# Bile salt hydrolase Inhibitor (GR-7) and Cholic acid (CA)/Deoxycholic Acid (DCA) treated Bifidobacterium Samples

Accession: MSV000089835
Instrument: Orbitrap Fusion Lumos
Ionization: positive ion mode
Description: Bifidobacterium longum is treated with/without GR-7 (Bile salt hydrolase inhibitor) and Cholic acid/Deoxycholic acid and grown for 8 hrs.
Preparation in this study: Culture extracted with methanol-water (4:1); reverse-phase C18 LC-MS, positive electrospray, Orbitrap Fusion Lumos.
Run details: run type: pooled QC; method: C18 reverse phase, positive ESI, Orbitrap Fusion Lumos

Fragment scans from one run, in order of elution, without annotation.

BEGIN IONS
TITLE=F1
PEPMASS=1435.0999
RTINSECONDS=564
1432.155 100
1429.850 89
1427.176 83
1429.478 71
1430.619 71
129.102 70
1189.256 68
1134.172 63
1404.931 61
484.576 61
633.908 60
972.632 58
929.875 57
1203.238 56
982.673 54
215.088 51
379.058 51
436.838 50
476.911 50
259.092 48
176.060 47
END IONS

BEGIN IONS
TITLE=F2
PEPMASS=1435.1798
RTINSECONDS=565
1381.216 100
1425.635 98
1431.251 94
1432.397 76
129.102 71
1247.981 69
1005.938 67
1406.947 67
567.815 62
1291.737 59
180.890 55
312.136 53
469.799 52
550.690 49
216.875 48
136.075 44
217.966 44
152.817 39
END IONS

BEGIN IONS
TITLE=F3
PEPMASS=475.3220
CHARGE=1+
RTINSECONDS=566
475.321 100
105.070 14
147.117 14
93.070 12
161.132 10
135.117 10
219.103 10
107.085 9
81.070 9
95.085 9
175.148 8
201.164 8
149.132 8
255.210 8
133.101 8
457.310 7
215.179 7
133.124 6
234.933 6
131.086 6
103.929 6
82.066 5
END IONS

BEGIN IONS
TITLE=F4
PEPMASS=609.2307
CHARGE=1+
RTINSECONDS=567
609.231 100
446.821 7
264.329 6
102.854 5
END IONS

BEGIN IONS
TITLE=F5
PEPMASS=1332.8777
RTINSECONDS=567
1288.592 100
1289.473 91
1330.305 78
1327.377 54
1328.956 48
405.048 43
415.161 42
986.172 40
289.293 39
598.748 38
376.890 36
231.845 36
240.831 36
203.809 35
136.021 30
129.102 29
END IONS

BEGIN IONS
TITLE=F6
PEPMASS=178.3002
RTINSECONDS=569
134.096 100
104.127 42
92.952 39
84.967 35
END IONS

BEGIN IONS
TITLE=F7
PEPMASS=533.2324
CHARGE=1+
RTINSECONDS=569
142.938 100
533.232 37
510.445 3
118.087 3
96.120 2
228.860 2
114.849 2
END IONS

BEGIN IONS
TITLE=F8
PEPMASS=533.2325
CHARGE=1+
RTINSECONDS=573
142.938 100
533.232 39
413.284 2
206.890 2
340.757 1
90.901 1
286.120 1
END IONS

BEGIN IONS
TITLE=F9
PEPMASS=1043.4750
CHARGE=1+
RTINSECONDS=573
262.888 100
164.921 50
508.997 47
335.829 42
428.284 41
540.845 41
283.748 40
373.456 38
1043.477 36
385.997 35
340.722 35
364.409 34
353.866 33
274.230 31
210.962 30
129.003 22
108.888 19
END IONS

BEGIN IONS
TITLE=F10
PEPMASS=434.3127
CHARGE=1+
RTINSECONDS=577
434.313 100
376.260 15
290.179 2
197.150 2
134.991 1
END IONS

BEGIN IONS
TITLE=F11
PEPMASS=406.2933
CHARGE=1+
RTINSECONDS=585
406.293 100
322.212 17
238.155 7
309.221 4
77.054 4
184.940 4
266.766 3
307.002 3
70.069 3
END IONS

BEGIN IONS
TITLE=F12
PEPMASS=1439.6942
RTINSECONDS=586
1332.584 100
1359.345 85
1333.106 54
1436.410 54
1398.767 42
1438.066 34
499.070 31
1433.060 31
933.385 30
394.314 29
326.809 27
302.010 27
522.519 26
1437.803 26
440.420 24
196.219 23
259.162 23
265.704 22
222.874 21
139.185 18
145.865 18
END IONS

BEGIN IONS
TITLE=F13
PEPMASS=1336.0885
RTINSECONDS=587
1188.251 100
1331.660 59
1235.544 55
1328.438 49
552.920 38
1330.671 37
1117.994 33
1333.605 31
1060.921 31
878.663 29
941.177 28
610.242 27
313.174 27
203.869 26
168.985 23
142.879 19
END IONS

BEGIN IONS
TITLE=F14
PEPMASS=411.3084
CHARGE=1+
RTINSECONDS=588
411.308 100
393.171 6
222.851 5
305.006 5
320.228 5
306.898 5
82.086 5
327.706 4
275.882 4
123.888 4
146.872 4
84.901 4
END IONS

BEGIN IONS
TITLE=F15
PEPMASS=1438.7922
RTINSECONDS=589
1427.700 100
1319.934 79
1436.089 54
1434.457 53
1302.970 51
1333.747 51
958.841 50
1227.086 46
997.742 45
686.361 45
250.844 40
174.998 33
134.869 29
129.890 28
129.103 27
END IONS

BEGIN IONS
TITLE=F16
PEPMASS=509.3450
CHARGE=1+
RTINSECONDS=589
509.345 100
211.094 6
321.241 4
203.873 3
103.917 2
117.961 2
344.022 2
109.947 2
END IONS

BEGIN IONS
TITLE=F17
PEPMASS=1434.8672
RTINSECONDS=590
1418.636 100
1434.874 63
1274.643 49
1430.859 47
1371.597 40
1426.913 35
457.330 24
577.494 24
460.170 22
350.351 21
325.662 20
152.978 16
149.172 14
END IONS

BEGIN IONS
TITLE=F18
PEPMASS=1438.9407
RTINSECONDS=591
1425.910 100
1435.565 82
1437.401 70
931.316 61
1437.195 60
1432.802 54
1326.444 47
298.203 43
445.098 42
425.074 40
137.943 37
165.977 35
157.886 33
158.154 32
143.811 31
143.032 28
END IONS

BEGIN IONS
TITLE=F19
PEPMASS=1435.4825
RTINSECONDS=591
1433.877 100
1375.335 96
1352.235 42
1423.432 41
932.604 33
241.994 33
590.622 32
1117.888 32
887.337 31
754.867 29
643.858 29
205.113 25
129.102 24
131.091 21
125.982 19
END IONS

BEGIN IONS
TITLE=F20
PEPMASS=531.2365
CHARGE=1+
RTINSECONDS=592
142.938 100
531.236 29
336.789 2
84.910 1
269.027 1
88.051 1
410.376 1
113.133 1
308.087 1
368.330 1
108.044 1
124.969 1
434.058 1
END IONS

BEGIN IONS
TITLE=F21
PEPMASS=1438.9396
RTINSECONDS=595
1348.003 100
1435.704 75
1436.053 32
1437.363 30
983.496 30
1331.972 30
1429.568 29
1428.861 29
1387.341 29
952.479 28
284.930 26
528.896 25
565.077 24
610.377 24
256.711 23
551.657 22
378.742 21
220.977 19
132.104 19
129.102 17
148.189 17
136.182 17
END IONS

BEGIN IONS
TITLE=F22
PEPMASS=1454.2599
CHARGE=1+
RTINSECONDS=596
1420.912 100
1363.420 68
1258.536 48
1434.329 46
422.087 44
1042.308 42
374.383 42
498.976 39
533.898 39
256.824 36
284.778 34
498.823 34
430.819 33
254.164 33
185.232 31
129.102 31
132.129 27
END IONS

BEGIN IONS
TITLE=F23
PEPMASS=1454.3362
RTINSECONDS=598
1376.780 100
1400.575 65
1450.471 48
1449.565 46
1368.130 43
482.282 41
1244.485 40
474.576 37
129.102 35
517.913 35
528.155 35
560.221 35
430.058 33
888.292 33
152.824 25
132.953 23
END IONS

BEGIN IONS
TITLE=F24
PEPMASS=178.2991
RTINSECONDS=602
116.950 100
70.053 93
END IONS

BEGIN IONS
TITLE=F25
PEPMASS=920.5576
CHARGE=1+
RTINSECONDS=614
920.553 100
105.070 70
133.086 70
905.604 59
832.964 54
205.762 52
376.912 52
143.171 45
214.815 43
225.923 40
121.065 38
147.962 37
103.002 28
94.896 23
END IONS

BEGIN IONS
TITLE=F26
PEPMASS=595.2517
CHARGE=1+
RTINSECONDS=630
150.027 100
116.968 59
99.933 58
481.019 58
END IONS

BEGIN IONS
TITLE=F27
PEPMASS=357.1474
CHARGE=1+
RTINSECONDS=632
357.147 100
191.082 7
194.775 7
310.028 7
202.998 6
286.048 6
174.178 6
90.065 6
END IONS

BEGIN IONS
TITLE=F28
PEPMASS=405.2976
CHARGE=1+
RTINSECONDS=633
405.297 100
387.254 21
318.299 7
256.118 6
331.693 6
69.052 5
END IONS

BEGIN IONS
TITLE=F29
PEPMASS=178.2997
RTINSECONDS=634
178.301 100
131.623 5
74.539 5
90.001 4
118.272 4
57.280 4
END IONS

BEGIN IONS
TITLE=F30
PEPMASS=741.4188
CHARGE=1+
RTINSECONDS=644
741.423 100
125.001 28
169.027 14
247.207 13
98.984 10
319.760 10
291.234 9
123.838 9
674.030 9
691.657 9
159.131 9
345.134 9
203.227 9
234.213 9
425.333 8
376.039 8
END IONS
